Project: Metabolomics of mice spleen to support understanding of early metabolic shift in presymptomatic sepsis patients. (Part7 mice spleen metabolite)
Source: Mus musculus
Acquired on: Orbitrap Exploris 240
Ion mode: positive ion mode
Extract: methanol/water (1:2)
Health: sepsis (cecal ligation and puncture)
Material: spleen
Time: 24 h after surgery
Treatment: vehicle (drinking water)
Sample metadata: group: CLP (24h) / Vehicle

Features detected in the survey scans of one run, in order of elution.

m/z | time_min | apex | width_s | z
552.843 | 7.15 | 3.8e5 | 3 | -
768.058 | 7.15 | 3.8e5 | 5 | -
354.179 | 7.17 | 1.0e6 | 3 | -
577.367 | 7.17 | 7.5e5 | 3 | 2
922.070 | 7.17 | 6.6e5 | 3 | -
753.721 | 7.17 | 6.4e5 | 3 | 3
921.669 | 7.17 | 5.2e5 | 3 | -
151.112 | 7.17 | 4.5e5 | 5 | -
321.148 | 7.17 | 3.7e5 | 3 | -
241.141 | 7.17 | 3.5e5 | 4 | -
599.380 | 7.18 | 5.6e5 | 3 | 2
536.342 | 7.18 | 4.6e5 | 3 | -
107.085 | 7.18 | 4.0e5 | 6 | -
223.130 | 7.18 | 3.9e5 | 5 | -
639.328 | 7.18 | 3.6e5 | 3 | 2
259.165 | 7.18 | 3.6e5 | 3 | -
830.457 | 7.18 | 3.4e5 | 3 | -
830.356 | 7.18 | 3.3e5 | 4 | -
830.656 | 7.18 | 3.2e5 | 3 | -
830.257 | 7.18 | 3.0e5 | 3 | -
378.239 | 7.19 | 6.0e5 | 3 | -
805.682 | 7.20 | 6.8e5 | 3 | 2
805.433 | 7.20 | 5.7e5 | 3 | 2
621.393 | 7.20 | 5.2e5 | 3 | 2
644.747 | 7.20 | 3.5e5 | 3 | -
644.948 | 7.20 | 3.5e5 | 3 | -
472.303 | 7.21 | 1.5e6 | 3 | 2
643.407 | 7.21 | 3.4e5 | 3 | -
251.185 | 7.22 | 2.2e6 | 5 | 1
782.422 | 7.22 | 5.7e5 | 5 | 3
117.091 | 7.22 | 3.3e5 | 5 | -
665.419 | 7.22 | 3.3e5 | 3 | -
331.142 | 7.23 | 1.1e6 | 3 | -
273.167 | 7.23 | 5.1e5 | 5 | -
177.112 | 7.24 | 1.3e6 | 3 | -
103.039 | 7.24 | 1.2e6 | 3 | -
327.170 | 7.24 | 1.1e6 | 3 | -
199.094 | 7.24 | 9.9e5 | 3 | -
101.060 | 7.24 | 3.8e5 | 8 | -
332.197 | 7.25 | 2.6e6 | 3 | -
